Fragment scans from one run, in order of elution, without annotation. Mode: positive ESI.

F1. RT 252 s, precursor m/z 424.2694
ms2 = {
    83.0882: 3,
    126.0946: 9,
    132.0842: 11,
    218.1238: 30,
    219.1258: 4,
    225.1471: 3,
    226.1522: 5,
    239.1608: 8,
    247.0919: 4,
    256.1398: 3,
    282.1560: 7,
    289.1033: 4,
    298.1754: 14,
    299.1827: 100,
    300.1869: 21,
    301.1927: 4,
    421.2303: 3,
    424.2693: 36
}

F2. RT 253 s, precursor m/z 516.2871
ms2 = {
    126.0952: 6,
    155.1113: 2,
    180.1070: 13,
    181.1082: 2,
    341.1213: 2,
    345.1631: 4,
    374.1001: 4,
    388.2981: 3,
    389.1257: 100,
    390.1286: 22,
    391.1288: 6,
    396.3362: 20,
    397.3374: 7,
    398.3507: 4,
    513.2927: 3,
    514.2122: 10,
    514.3265: 4,
    516.2863: 60
}

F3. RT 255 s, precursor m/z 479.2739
ms2 = {
    88.0420: 80,
    145.1051: 16,
    147.1215: 26,
    180.1077: 42,
    307.2482: 14,
    325.2614: 69,
    326.2660: 23,
    331.1739: 24,
    335.2454: 13,
    353.2565: 33,
    371.2671: 41,
    372.2708: 19,
    412.2946: 15,
    430.3061: 100,
    431.3096: 45,
    476.3118: 43,
    477.2581: 84,
    479.2711: 86
}

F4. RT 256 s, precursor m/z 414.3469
ms2 = {
    125.0636: 1,
    125.1001: 1,
    139.0790: 1,
    149.1018: 1,
    151.1154: 1,
    155.1111: 1,
    167.0753: 1,
    180.1081: 2,
    209.1235: 2,
    367.1866: 1,
    385.1995: 1,
    396.3361: 13,
    397.3402: 4,
    411.2861: 1,
    412.2268: 1,
    412.2808: 1,
    412.3307: 5,
    414.3472: 100
}

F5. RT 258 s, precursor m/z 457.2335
ms2 = {
    95.0519: 100,
    157.1065: 25,
    171.1218: 24,
    183.1229: 21,
    185.1374: 30,
    211.1179: 20,
    227.1856: 96,
    228.1895: 22,
    257.1601: 28,
    295.1405: 19,
    307.2127: 21,
    351.2051: 30,
    361.1884: 20,
    367.1999: 22,
    379.1999: 23,
    421.2096: 31,
    439.2223: 27,
    457.2342: 34
}

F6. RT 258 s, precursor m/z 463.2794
ms2 = {
    99.0473: 36,
    107.0880: 22,
    111.0852: 22,
    121.1047: 26,
    125.0983: 26,
    133.1051: 24,
    139.0795: 50,
    147.1213: 24,
    161.1014: 28,
    183.1220: 23,
    193.1287: 28,
    227.1374: 27,
    245.1484: 30,
    395.2676: 24,
    413.2825: 25,
    431.2898: 22,
    461.2643: 50,
    463.2744: 100
}

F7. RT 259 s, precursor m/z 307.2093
ms2 = {
    83.0881: 4,
    108.0837: 3,
    119.0891: 2,
    122.1000: 75,
    123.0832: 2,
    123.1042: 6,
    126.0951: 8,
    136.1159: 4,
    164.1119: 14,
    165.0973: 2,
    182.1229: 100,
    183.1264: 9,
    247.1878: 17,
    248.1902: 2
}

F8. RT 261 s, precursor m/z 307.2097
ms2 = {
    83.0881: 4,
    108.0832: 3,
    109.0924: 2,
    110.0998: 2,
    119.0893: 2,
    122.0999: 72,
    123.1041: 6,
    126.0951: 8,
    136.1162: 4,
    164.1123: 13,
    165.0961: 2,
    182.1230: 100,
    183.1264: 8,
    247.1877: 17,
    248.1899: 2
}

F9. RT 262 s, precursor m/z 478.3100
ms2 = {
    380.3412: 100,
    381.3444: 34,
    382.3506: 5,
    398.3524: 33,
    399.3545: 10,
    478.3109: 36
}

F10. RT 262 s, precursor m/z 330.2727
ms2 = {
    105.0372: 11,
    107.0888: 5,
    109.1043: 11,
    125.0631: 14,
    125.0995: 8,
    126.1304: 7,
    127.1155: 11,
    142.1635: 11,
    144.1430: 100,
    149.0643: 52,
    158.1584: 6,
    163.1174: 8,
    166.1272: 12,
    181.1284: 7,
    184.1382: 22,
    191.1131: 10,
    209.1233: 38,
    312.2610: 10
}

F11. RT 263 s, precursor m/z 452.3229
ms2 = {
    109.1049: 4,
    110.0745: 33,
    112.0906: 4,
    125.1000: 4,
    156.0813: 29,
    180.1084: 4,
    335.1898: 7,
    379.2696: 4,
    393.2341: 5,
    397.2840: 4,
    406.3156: 23,
    407.3187: 9,
    408.3304: 4,
    433.2680: 7,
    449.2623: 34,
    450.2314: 10,
    450.2656: 18,
    452.3225: 100
}

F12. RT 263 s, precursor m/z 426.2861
ms2 = {
    147.1215: 10,
    180.1066: 11,
    213.1693: 10,
    243.1445: 14,
    300.1931: 18,
    301.1984: 100,
    302.2010: 28,
    307.2510: 17,
    335.2443: 15,
    353.2573: 40,
    354.2610: 10,
    371.2679: 15,
    407.2991: 10,
    423.2467: 27,
    424.2145: 11,
    424.2541: 12,
    424.2871: 11,
    426.2856: 50
}

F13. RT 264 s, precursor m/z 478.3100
ms2 = {
    380.3411: 100,
    381.3448: 34,
    382.3480: 4,
    398.3521: 33,
    399.3554: 10,
    478.3105: 36
}

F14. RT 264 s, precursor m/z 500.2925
ms2 = {
    168.1080: 2,
    180.1070: 6,
    261.1171: 20,
    262.1196: 2,
    380.3415: 64,
    381.3452: 21,
    382.3487: 3,
    497.2549: 2,
    497.2883: 3,
    497.3254: 3,
    498.2563: 2,
    498.3269: 3,
    500.2929: 100
}

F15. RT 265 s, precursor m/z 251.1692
ms2 = {
    93.0716: 5,
    95.0542: 4,
    95.0885: 4,
    105.0711: 5,
    120.0840: 4,
    123.0953: 6,
    134.0499: 40,
    149.1003: 6,
    152.0606: 6,
    165.0277: 12,
    167.0297: 7,
    182.0549: 100,
    183.0561: 13,
    184.0528: 6,
    194.0553: 8,
    233.1732: 8,
    235.2266: 4,
    251.1708: 7
}

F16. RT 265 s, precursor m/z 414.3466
ms2 = {
    98.0999: 1,
    107.0525: 1,
    107.0880: 1,
    123.0838: 1,
    133.1039: 1,
    149.1009: 1,
    180.1072: 1,
    294.0873: 1,
    367.1894: 1,
    398.3516: 2,
    412.2167: 1,
    412.2581: 1,
    412.3301: 2,
    414.3470: 100
}

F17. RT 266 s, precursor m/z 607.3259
ms2 = {
    124.0791: 6,
    164.0764: 4,
    180.1072: 100,
    181.1105: 12,
    182.0868: 9,
    287.1470: 5,
    303.1783: 46,
    304.1812: 7,
    315.1419: 2,
    359.2039: 3,
    367.1868: 3,
    482.2380: 9,
    483.2410: 3,
    484.2578: 4,
    484.2904: 6,
    605.3112: 4,
    605.3408: 4,
    607.3221: 6
}

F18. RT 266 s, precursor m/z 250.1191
ms2 = {
    125.0632: 2,
    131.0046: 3,
    133.1062: 3,
    134.0500: 41,
    135.0557: 2,
    152.0625: 4,
    165.0279: 11,
    167.0291: 5,
    182.0548: 100,
    183.0561: 8,
    184.0536: 3,
    194.0540: 5,
    217.0830: 2
}

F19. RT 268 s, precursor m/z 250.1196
ms2 = {
    79.0571: 4,
    83.0893: 5,
    93.0702: 5,
    95.0871: 5,
    107.0886: 6,
    119.0869: 5,
    133.1053: 5,
    134.0500: 24,
    152.0621: 5,
    157.0223: 5,
    157.1042: 4,
    165.0283: 18,
    167.0319: 8,
    182.0552: 100,
    183.0573: 7,
    184.0554: 4,
    191.0598: 4,
    194.0576: 9
}

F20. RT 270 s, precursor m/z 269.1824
ms2 = {
    93.0729: 14,
    95.0896: 10,
    97.0647: 8,
    105.0728: 10,
    107.0889: 9,
    119.0885: 11,
    121.1052: 11,
    123.0829: 8,
    139.1169: 12,
    147.0457: 9,
    147.1199: 8,
    149.0620: 13,
    155.1135: 9,
    165.0605: 29,
    207.1079: 9,
    222.1232: 10,
    249.1516: 20,
    267.1645: 100
}

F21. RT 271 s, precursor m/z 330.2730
ms2 = {
    105.0362: 30,
    109.1046: 57,
    123.0835: 9,
    125.1000: 19,
    149.0641: 100,
    152.1117: 39,
    153.0961: 33,
    168.1443: 17,
    170.1223: 92,
    171.1254: 9,
    172.1751: 9,
    186.1547: 13,
    188.1343: 39,
    270.0598: 84,
    271.0632: 16,
    298.0560: 74,
    299.0591: 10,
    316.0659: 31
}

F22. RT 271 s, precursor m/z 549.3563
ms2 = {
    180.1078: 3,
    299.1837: 72,
    300.1911: 100,
    301.1963: 29,
    302.1995: 4,
    388.2954: 3,
    424.2709: 26,
    425.2761: 26,
    426.2841: 16,
    427.2884: 4,
    547.3427: 6,
    549.3565: 47
}

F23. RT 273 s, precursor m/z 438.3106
ms2 = {
    111.0834: 5,
    125.0997: 7,
    144.0495: 3,
    157.0910: 8,
    171.1078: 5,
    175.1019: 4,
    189.1172: 7,
    213.1183: 9,
    227.1339: 12,
    231.1290: 11,
    245.1453: 12,
    401.2247: 3,
    420.3011: 3,
    435.2479: 34,
    435.2813: 39,
    436.2515: 21,
    436.2861: 25,
    438.3112: 100
}

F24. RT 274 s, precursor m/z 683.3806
ms2 = {
    126.0948: 6,
    192.1077: 16,
    194.1234: 31,
    204.1078: 19,
    220.1033: 9,
    264.0944: 4,
    266.1101: 100,
    267.1131: 16,
    293.1939: 5,
    303.1792: 35,
    304.1829: 7,
    319.2103: 21,
    320.2139: 4,
    329.1953: 4,
    389.1819: 4,
    391.1970: 16,
    392.1995: 4,
    595.3628: 4
}

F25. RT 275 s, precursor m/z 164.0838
ms2 = {
    77.0416: 17,
    95.0522: 31,
    96.0553: 2,
    105.0378: 100,
    106.0413: 11
}

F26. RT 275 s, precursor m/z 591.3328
ms2 = {
    299.1482: 30,
    300.1511: 6,
    348.2175: 3,
    406.2238: 4,
    421.2482: 3,
    464.2306: 12,
    465.2373: 10,
    466.2466: 100,
    467.2499: 31,
    468.2526: 5,
    589.3177: 4,
    591.3334: 27
}

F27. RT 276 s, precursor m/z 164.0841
ms2 = {
    77.0413: 20,
    95.0522: 25,
    105.0377: 100,
    106.0409: 10
}

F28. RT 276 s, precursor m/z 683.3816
ms2 = {
    126.0957: 6,
    192.1080: 23,
    194.1234: 33,
    204.1084: 14,
    220.1033: 11,
    264.0948: 6,
    266.1100: 100,
    267.1134: 17,
    293.1948: 4,
    301.1636: 6,
    303.1794: 27,
    304.1819: 6,
    317.1952: 6,
    319.2107: 20,
    320.2153: 5,
    389.1816: 7,
    391.1976: 17,
    556.2792: 5
}

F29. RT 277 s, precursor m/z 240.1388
ms2 = {
    77.0413: 4,
    95.0521: 7,
    105.0372: 100,
    106.0406: 11,
    123.0480: 3,
    163.0804: 23,
    164.0851: 2
}

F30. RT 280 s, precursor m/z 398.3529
ms2 = {
    98.0996: 1,
    396.3376: 33,
    398.3533: 100
}

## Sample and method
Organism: Homo sapiens
Acquired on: impact
Clinical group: type 1 diabetes
Material: feces
Method: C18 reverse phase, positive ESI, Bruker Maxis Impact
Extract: methanol-water (1:1)
Dataset: SEED Grants - - Fecal
Repository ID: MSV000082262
